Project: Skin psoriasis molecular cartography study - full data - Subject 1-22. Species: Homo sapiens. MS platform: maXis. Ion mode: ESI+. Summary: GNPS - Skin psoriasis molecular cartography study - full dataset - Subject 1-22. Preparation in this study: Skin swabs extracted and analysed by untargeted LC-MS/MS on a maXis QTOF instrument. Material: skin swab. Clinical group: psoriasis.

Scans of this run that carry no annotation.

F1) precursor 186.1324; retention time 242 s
79.0198	4
93.0357	4
99.0597	8
107.0493	4
109.1036	5
117.9780	4
121.0665	3
127.0926	9
135.0884	3
137.9682	4
145.1064	8
163.1148	100
164.1206	14
181.1231	45
181.9513	5
186.1287	94

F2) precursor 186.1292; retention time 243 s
89.0437	6
95.0202	4
97.0321	4
111.0412	5
113.0283	6
117.9787	4
127.0917	3
139.1082	6
145.1062	10
146.1018	4
163.1147	100
163.9650	4
164.1183	6
165.1170	4
181.1256	44
181.9498	7
182.1265	7
186.1290	89

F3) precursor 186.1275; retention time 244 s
95.0164	2
99.0633	2
121.0676	3
125.0599	3
127.0944	5
130.0672	2
145.1054	7
145.9506	2
163.1136	100
164.1137	5
168.1124	2
181.0574	2
181.1239	17
181.9425	2
182.1263	2
184.1316	3
186.1290	77

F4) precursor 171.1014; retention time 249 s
91.0574	26
101.0244	44
107.0833	27
111.0402	17
125.0977	20
135.0826	33
152.0601	38
162.0060	32
171.1037	100

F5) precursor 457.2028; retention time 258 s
107.0543	100
183.0406	48
243.0664	19
244.1436	29
270.0871	80
317.0730	52
330.9567	71
355.8610	54
359.1727	88
369.0380	41
384.2367	88
385.1244	48
394.2450	61
401.1918	29
405.2379	49
407.2439	43
415.2089	64
419.2362	46
429.1633	64
435.8546	48
452.9772	49
455.2440	43

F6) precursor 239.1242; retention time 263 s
136.1236	13
221.1883	5
234.0637	12
239.1263	100

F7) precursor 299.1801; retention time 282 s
108.0537	24
219.0571	12
221.1548	9
254.2463	27
257.2439	11
264.2106	8
271.0382	12
275.2553	11
299.1822	100

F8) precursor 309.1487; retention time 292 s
97.9919	94
147.0816	70
157.0641	43
157.1073	70
162.0660	63
175.1246	84
177.0879	46
178.0667	52
212.0797	35
229.0886	100
235.0800	89
236.0784	71
237.0960	55
253.0763	80
255.1124	86
256.1084	78
267.1194	71
273.0863	55
285.0700	51
291.1236	47
292.1655	32
293.1304	42

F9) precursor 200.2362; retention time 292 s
199.0852	8
200.2388	100
200.2706	4

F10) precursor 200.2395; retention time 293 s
108.0577	3
177.9620	20
192.9560	17
200.2357	100

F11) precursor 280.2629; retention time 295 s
109.0624	2
111.1227	5
119.0838	3
168.0385	5
218.0325	4
236.0491	4
256.9691	5
260.2298	4
278.2451	18
280.2590	100

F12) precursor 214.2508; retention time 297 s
120.0555	16
125.9861	19
214.2547	100

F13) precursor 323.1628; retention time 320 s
136.0462	20
139.1099	23
149.0107	21
151.0817	16
159.0814	17
163.1090	14
177.0867	15
188.0765	4
202.0930	4
227.1039	17
234.9266	12
257.1181	9
269.1101	19
286.1996	13
287.1586	5
290.1381	12
291.1353	18
292.1378	15
307.2023	13
321.1185	19
321.1949	13
323.1674	100

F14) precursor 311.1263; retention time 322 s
117.9257	3
142.9366	9
185.0518	9
217.1492	9
231.1222	8
235.0904	6
264.8778	7
267.2068	12
277.2097	7
291.1780	9
293.2115	16
309.2386	5
311.1257	100

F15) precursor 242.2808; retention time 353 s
135.9984	8
180.1237	6
183.1697	8
200.0861	11
205.0577	8
242.2831	100

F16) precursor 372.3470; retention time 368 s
165.1232	18
167.1410	18
183.1107	20
189.1634	18
227.1726	15
249.1308	25
251.9267	18
263.0761	5
283.2681	100
284.2670	40
353.2505	21
356.2610	6
370.3369	21
372.3425	58

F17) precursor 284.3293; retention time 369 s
76.0383	5
192.9856	1
208.1648	1
215.1805	2
267.2292	4
284.3256	100

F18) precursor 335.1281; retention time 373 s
171.0639	10
181.1551	7
213.1620	3
241.0863	6
241.2751	13
262.1866	7
294.2101	5
295.1618	19
306.8998	5
307.9046	3
310.0905	8
313.1689	6
319.2023	10
319.2789	6
333.3455	15
335.1246	100

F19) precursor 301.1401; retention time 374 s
148.0989	3
177.1223	6
276.1237	9
282.2412	4
285.1414	10
301.1366	100

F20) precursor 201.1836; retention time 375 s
85.1040	15
185.0527	15
201.1866	100

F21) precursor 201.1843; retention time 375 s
83.0546	22
97.9918	14
117.0920	14
201.1870	100

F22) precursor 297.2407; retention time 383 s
135.1253	21
141.1217	18
183.1378	100
185.0991	11
190.1171	25
209.1563	15
217.1582	20
226.9382	15
238.1178	15
243.2053	24
251.2403	61
252.2390	13
254.0966	17
257.2491	13
277.2123	19
277.2404	16
279.2259	80
280.2390	23
282.2205	5
295.3488	7

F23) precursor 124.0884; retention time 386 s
124.0361	18
124.0852	100
124.1328	8

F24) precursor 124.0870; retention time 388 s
124.0362	22
124.0859	100

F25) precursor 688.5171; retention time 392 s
89.0651	9
133.0818	15
150.0748	8
199.0936	8
245.0794	10
283.2555	6
302.2837	8
321.2433	6
324.3438	8
330.1910	6
349.2866	8
355.2057	9
448.3674	10
479.3327	11
495.4297	6
509.3155	12
513.2114	8
625.3729	6
671.4928	7
672.5013	10
685.1644	8
688.5109	100

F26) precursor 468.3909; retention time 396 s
101.0765	11
133.0867	37
159.1159	14
161.1292	8
162.0649	9
172.0820	8
177.1068	22
198.0388	9
214.2180	11
248.9815	11
257.2364	9
265.1601	8
283.1758	25
284.1765	19
348.1287	8
425.1061	9
449.2299	9
451.3627	100
452.3663	49
453.3637	13
454.3616	9
468.3847	57

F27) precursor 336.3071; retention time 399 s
151.1011	46
201.1308	9
217.1225	9
253.1425	7
267.1256	8
271.1354	10
271.2158	8
297.2301	9
316.1790	6
317.2156	5
319.2804	100
320.2937	15
334.2329	10

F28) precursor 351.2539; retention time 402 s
101.0576	5
121.0999	8
169.0834	7
205.1556	6
279.1881	6
293.2043	7
313.2878	2
331.3044	4
334.9869	2
349.2681	6
351.2492	100

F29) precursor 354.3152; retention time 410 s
97.1066	11
107.0461	13
113.0291	11
115.0824	11
117.0742	11
118.0748	11
121.0720	16
131.0869	18
135.0835	10
179.0635	8
179.1387	14
179.1794	9
183.0018	12
230.1413	9
235.2360	12
245.2260	14
263.2315	13
313.2975	29
331.3043	100
332.3004	47
336.3065	11
354.3167	97

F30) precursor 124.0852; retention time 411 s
123.0925	4
124.0372	26
124.0866	100
124.5023	1

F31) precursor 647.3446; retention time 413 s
117.0939	5
154.1302	4
184.0676	4
195.0596	5
209.0818	4
209.1105	3
231.1150	4
253.9738	4
295.1952	4
323.1483	4
353.2167	4
361.2286	4
372.2427	6
385.2358	4
402.3237	4
435.3186	4
491.3259	5
527.3817	6
528.3972	5
530.4009	5
568.4733	3
647.3410	100

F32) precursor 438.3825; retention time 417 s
109.0628	11
125.0680	11
133.0836	23
134.0988	10
137.0984	15
192.0287	8
196.0759	4
221.1352	8
236.1314	8
259.1646	9
259.2103	10
271.2691	12
294.1364	6
309.1834	12
339.3019	12
405.1777	14
421.3511	100
422.3556	21
423.3601	19
424.5152	6
436.3114	10
438.3832	10

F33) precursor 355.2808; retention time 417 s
99.0659	3
107.0837	2
111.1144	2
113.0755	3
135.0819	2
135.1180	2
166.0981	2
181.0755	1
239.2252	1
245.1600	1
289.2857	1
297.2420	2
301.2710	3
304.1920	2
307.2280	2
313.2962	8
331.3028	16
332.3046	3
333.3050	3
338.3470	2
350.3227	2
355.2797	100

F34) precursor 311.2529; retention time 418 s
82.0723	5
95.0874	9
157.0950	4
168.0333	10
251.1372	6
293.2800	4
295.2261	5
309.2628	4
311.2524	100

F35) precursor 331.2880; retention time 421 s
101.0694	4
109.1054	14
124.0801	8
153.1663	11
175.1077	4
183.1034	6
192.1884	8
207.1173	4
222.2271	11
239.2370	36
240.2336	17
254.1998	13
281.2090	2
313.2737	100
329.2082	11

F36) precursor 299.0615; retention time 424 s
93.0528	20
95.0858	35
205.0168	11
211.1866	7
227.0416	15
248.9997	14
255.2298	16
256.2664	21
257.2793	11
263.2458	25
265.0203	30
266.9946	53
267.9988	60
269.0027	14
269.7885	12
281.2736	18
283.0298	31
284.0322	29
285.0259	17
297.1407	17
297.2668	14
299.0651	100

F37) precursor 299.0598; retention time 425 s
159.1146	2
191.9966	3
208.0322	3
239.2335	4
248.9967	3
249.9944	3
250.9942	3
256.2607	12
263.1938	6
265.0243	13
267.0038	14
267.2993	3
267.9995	12
268.9911	3
273.0013	3
281.0457	14
281.2365	4
282.0505	4
283.0277	13
284.0327	5
285.0248	13
299.0629	100

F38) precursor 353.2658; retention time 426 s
77.0088	5
92.0578	5
121.0688	5
131.0845	8
145.1048	6
147.0801	6
155.1019	4
194.1292	5
207.0323	5
234.1181	5
249.2290	4
265.1251	5
267.0093	5
281.0531	5
299.0627	19
300.0689	5
311.2787	4
313.1165	6
313.2969	19
331.3001	42
332.3198	5
353.2639	100

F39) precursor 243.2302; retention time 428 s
85.0987	21
109.1020	23
217.1308	10
243.2287	100

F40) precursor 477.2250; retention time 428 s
163.1472	11
171.1147	15
241.2593	16
251.0459	77
252.0515	11
267.1656	11
279.0592	44
307.1082	59
308.1196	23
311.2531	14
317.2017	11
363.1685	66
364.1688	23
371.3046	13
389.1598	11
417.2622	14
419.2303	100
420.2386	14
457.3640	15
461.2370	14
475.2960	16
477.2307	77

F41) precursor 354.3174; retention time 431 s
77.0080	17
97.1035	17
117.0691	16
121.0684	10
130.9943	10
131.0735	7
147.0817	11
177.1256	10
202.1018	14
212.1530	8
235.1294	14
237.1127	11
251.2004	14
293.1780	17
294.2718	14
313.2941	26
331.3009	100
332.2939	34
333.3045	16
339.3605	11
352.2245	9
354.3152	80

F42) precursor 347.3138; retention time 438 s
85.1030	31
133.0844	23
151.0968	100
183.1198	22
300.2261	4
347.3097	52

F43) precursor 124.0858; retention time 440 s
123.0933	6
123.7572	4
124.0377	9
124.0864	100

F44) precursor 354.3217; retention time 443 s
85.0492	3
107.9460	2
149.0806	3
153.1576	5
163.1070	3
183.1003	3
186.1304	2
197.1642	2
205.1938	2
235.1522	3
295.1074	3
313.2905	14
314.2910	6
315.2812	2
319.2735	3
331.3030	100
332.3087	29
333.3059	3
349.3096	3
350.3143	5
352.3250	2
352.3713	3

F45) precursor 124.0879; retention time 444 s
121.9028	2
124.0864	100

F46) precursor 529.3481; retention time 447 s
166.0643	12
167.0709	10
175.0752	12
189.0907	12
189.1493	11
227.1399	11
268.1163	10
269.1361	10
269.1737	10
275.1857	13
311.1310	12
325.2108	13
345.2427	12
354.2685	16
365.2429	18
397.2705	27
411.2920	10
413.2386	11
454.3025	12
472.3129	12
527.3395	10
529.3509	100

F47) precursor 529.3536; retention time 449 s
83.0878	8
169.0960	10
172.1164	10
218.1140	12
242.1625	12
245.1267	11
253.2525	7
259.1658	8
275.1566	9
297.1853	14
298.1747	8
371.2551	28
379.2529	8
384.1118	8
389.3218	14
397.2665	22
398.2776	23
439.2910	9
474.2987	12
513.3823	9
527.3079	9
529.3502	100

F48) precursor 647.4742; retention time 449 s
177.1056	4
212.2490	4
221.1415	5
222.1381	6
224.1338	4
311.2994	5
322.8047	5
367.2992	3
380.3143	3
391.3087	6
405.1977	5
436.3229	4
457.3165	3
491.4017	5
500.3984	3
517.9384	6
625.4282	4
644.3751	7
644.5193	4
644.6942	4
645.4438	4
647.4799	100

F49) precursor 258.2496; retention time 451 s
85.1017	10
89.0588	14
90.0596	11
95.0778	7
97.1074	8
103.0748	7
109.0971	7
117.0897	7
129.0954	16
135.1203	9
139.1140	8
149.1306	6
151.0757	10
159.1406	8
163.1472	19
168.1454	9
169.0360	7
181.0911	8
187.1797	7
195.1752	8
258.2491	100

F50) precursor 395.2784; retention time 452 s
95.9679	5
97.1044	14
116.9708	11
142.9400	8
157.0998	12
207.0670	10
245.0840	8
266.1278	12
293.1183	9
294.2079	9
316.0977	7
319.3012	5
349.1903	9
351.1935	11
354.2766	7
361.2977	7
367.1976	12
377.3374	10
379.2838	6
379.3108	9
393.2730	11
395.2752	100

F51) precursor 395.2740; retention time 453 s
183.0513	9
191.0237	9
208.2101	10
277.1375	7
283.1114	9
285.2520	8
286.2460	10
315.2860	10
331.1870	7
350.3511	8
352.1567	7
353.2889	9
360.1527	9
367.1997	6
376.2612	6
395.2797	100

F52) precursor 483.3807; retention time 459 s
141.0945	5
161.0901	7
168.1107	5
181.0815	7
183.1394	5
207.0896	5
215.1412	8
233.1517	4
267.2606	4
277.0990	5
285.2436	7
295.1615	5
311.1738	6
319.3042	4
325.2678	5
339.2815	10
366.3264	5
391.7448	4
451.3279	5
468.3119	5
481.2897	5
481.3647	100

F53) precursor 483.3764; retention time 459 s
95.0883	4
97.1033	5
168.0399	5
184.1032	4
189.1104	5
195.1405	4
213.1694	4
225.1066	4
232.1385	3
253.1591	4
291.1544	6
317.1374	4
325.2676	4
338.0287	3
369.2341	3
449.3047	6
465.3170	3
476.1900	4
481.2258	5
481.2906	10
481.3624	88
483.3798	100

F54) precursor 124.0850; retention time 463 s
107.0588	8
124.0868	100

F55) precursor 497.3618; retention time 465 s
87.0466	3
197.0755	3
239.2092	4
328.2366	3
331.2224	6
367.2018	3
381.2786	35
382.2897	4
385.2445	4
409.2932	3
413.3174	3
423.2906	9
427.3211	4
439.3183	9
440.3304	5
465.3406	6
479.3463	7
479.3908	5
480.3528	4
495.3674	52
495.4574	4
497.3592	100

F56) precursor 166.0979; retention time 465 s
123.0677	100
124.0832	52
125.0718	72
149.0006	62

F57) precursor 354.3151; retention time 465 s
95.0172	7
96.0552	3
117.0703	5
131.0892	8
132.0972	4
135.0821	4
139.1421	4
147.0821	5
151.0680	3
155.1751	4
157.0984	3
163.1137	3
169.1415	3
298.2943	3
313.2890	8
314.2890	3
331.3019	77
332.3074	25
333.3071	5
349.3101	4
350.3145	6
354.3170	100

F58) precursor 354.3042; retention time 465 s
95.0137	7
97.0002	5
97.0997	3
101.0395	4
103.0559	5
117.0745	6
121.0664	5
135.1170	5
147.0853	3
157.1086	7
163.0417	4
191.1611	3
212.2184	4
239.2407	3
285.2560	4
296.2817	4
313.2961	23
331.3005	100
332.3062	8
336.3533	4
339.3271	3
349.3072	12

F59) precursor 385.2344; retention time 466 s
107.0827	7
121.0981	10
140.0576	9
159.1155	9
161.1336	12
167.1093	6
177.1200	14
197.0845	6
199.1646	6
201.1621	11
202.1554	6
213.1639	11
237.1305	5
259.1923	8
308.9778	6
322.3469	6
327.1300	8
365.2801	5
369.3032	5
383.1967	5
383.3326	14
385.2309	100

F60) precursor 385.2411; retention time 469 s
97.0921	61
101.0633	100
118.0893	75
137.1337	75
159.1108	69
191.1757	67
195.0669	52
225.1191	73
239.2313	49
259.2443	49
266.9928	87
293.2849	33
304.2671	70
365.3159	70
383.3084	30
